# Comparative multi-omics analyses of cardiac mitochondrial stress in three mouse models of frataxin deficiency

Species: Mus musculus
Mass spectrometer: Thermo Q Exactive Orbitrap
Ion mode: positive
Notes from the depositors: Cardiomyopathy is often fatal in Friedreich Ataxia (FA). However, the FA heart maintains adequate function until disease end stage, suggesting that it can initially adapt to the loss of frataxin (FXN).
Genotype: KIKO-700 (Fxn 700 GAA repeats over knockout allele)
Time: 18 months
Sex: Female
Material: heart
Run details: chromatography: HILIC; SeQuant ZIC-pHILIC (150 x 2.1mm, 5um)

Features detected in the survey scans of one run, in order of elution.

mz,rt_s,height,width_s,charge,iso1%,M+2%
228.058,392,3.4e4,14,-,-,-
260.055,392,3.1e4,17,-,-,-
114.062,392,3.0e4,17,-,-,-
101.107,392,3.0e4,19,-,-,-
98.071,392,2.7e4,18,-,-,-
159.008,393,6.3e4,22,-,-,-
139.086,393,4.8e4,47,-,-,-
147.113,393,3.1e4,27,-,-,-
182.191,393,2.7e4,32,-,-,-
244.089,394,2.3e5,19,1,15,-
200.128,394,1.3e5,28,-,-,-
260.067,394,1.2e5,10,-,-,-
244.035,394,1.2e5,18,-,-,-
164.067,394,9.3e4,37,-,-,-
227.081,394,6.6e4,22,-,-,-
206.048,394,6.4e4,16,-,-,-
406.164,394,6.2e4,12,-,-,-
165.062,394,5.0e4,18,-,-,-
265.139,394,4.9e4,13,-,-,-
247.064,394,4.8e4,18,-,-,-
239.051,394,4.6e4,17,-,-,-
189.062,394,3.5e4,12,-,-,-
236.022,396,1.3e5,13,-,-,-
217.017,396,7.0e4,13,-,-,-
220.045,396,6.5e4,15,-,-,-
203.009,396,5.6e4,9,-,-,-
200.045,396,4.9e4,14,-,-,-
181.015,396,3.9e4,30,-,-,-
226.084,396,3.9e4,23,-,-,-
135.055,396,3.9e4,29,-,-,-
222.044,396,3.2e4,21,-,-,-
300.035,396,3.1e4,12,-,-,-
194.996,396,2.8e4,12,-,-,-
202.079,396,2.7e4,10,-,-,-
112.051,397,2.8e5,19,-,-,-
228.098,397,9.7e4,17,-,-,-
225.034,397,8.7e4,10,-,-,-
250.080,397,6.6e4,17,-,-,-
241.011,397,6.6e4,13,-,-,-
144.110,397,6.1e4,12,-,-,-
143.082,397,5.2e4,38,-,-,-
238.020,397,4.4e4,12,-,-,-
205.040,397,3.6e4,14,-,-,-
258.025,397,3.3e4,10,-,-,-
148.060,398,4.7e4,14,-,-,-
147.055,398,3.8e4,52,-,-,-
153.077,398,3.6e4,27,-,-,-
247.004,400,7.6e4,22,-,-,-
182.058,400,6.6e4,9,-,-,-
120.102,400,6.3e4,17,-,-,-
274.140,400,3.8e4,8,-,-,-
217.166,400,2.9e4,10,-,-,-
108.081,400,2.8e4,47,-,-,-
364.017,400,2.7e4,21,-,-,-
128.954,401,1.2e5,31,-,-,-
161.071,401,4.3e4,36,-,-,-
134.071,401,3.6e4,26,-,-,-
297.991,401,3.2e4,22,-,-,-
372.249,401,2.8e4,9,-,-,-
242.152,401,2.7e4,8,-,-,-
162.076,402,2.9e5,13,1,7,-
122.096,402,9.8e4,41,-,-,-
328.223,402,5.7e4,13,-,-,-
168.066,402,3.5e4,33,-,-,-
138.091,402,2.8e4,29,-,-,-
194.102,404,1.4e5,15,-,-,-
141.066,404,9.5e4,23,-,-,-
180.102,404,6.6e4,15,-,-,-
330.091,404,4.7e4,8,-,-,-
114.062,404,3.2e4,8,-,-,-
206.139,404,3.1e4,13,-,-,-
165.066,404,3.1e4,33,-,-,-
188.032,404,3.0e4,10,-,-,-
170.081,404,2.8e4,11,-,-,-
106.046,404,2.8e4,16,-,-,-
200.997,404,2.7e4,23,-,-,-
334.081,404,2.7e4,10,-,-,-
256.097,405,1.3e5,8,1,17,-
166.078,405,1.3e5,8,-,-,-
166.092,405,1.1e5,12,-,-,-
103.054,405,9.5e4,14,-,-,-
368.039,405,6.9e4,14,-,-,-
131.049,405,5.8e4,12,-,-,-
293.054,405,5.7e4,12,-,-,-
190.107,405,5.2e4,86,-,-,-
158.081,405,4.4e4,83,-,-,-
203.223,405,3.9e4,32,-,-,-
148.994,405,3.8e4,27,-,-,-
244.111,405,3.7e4,9,-,-,-
166.076,405,3.6e4,9,-,-,-
444.025,405,3.1e4,8,-,-,-
297.007,405,3.1e4,21,-,-,-
379.994,405,3.1e4,15,-,-,-
197.009,405,2.8e4,14,-,-,-
207.113,406,2.5e5,17,1,11,-
327.063,406,1.4e5,14,-,-,-
391.094,406,1.1e5,10,1,20,-
305.081,406,1.0e5,13,-,-,-
185.092,406,7.5e4,14,-,-,-
199.001,406,5.2e4,24,-,-,-
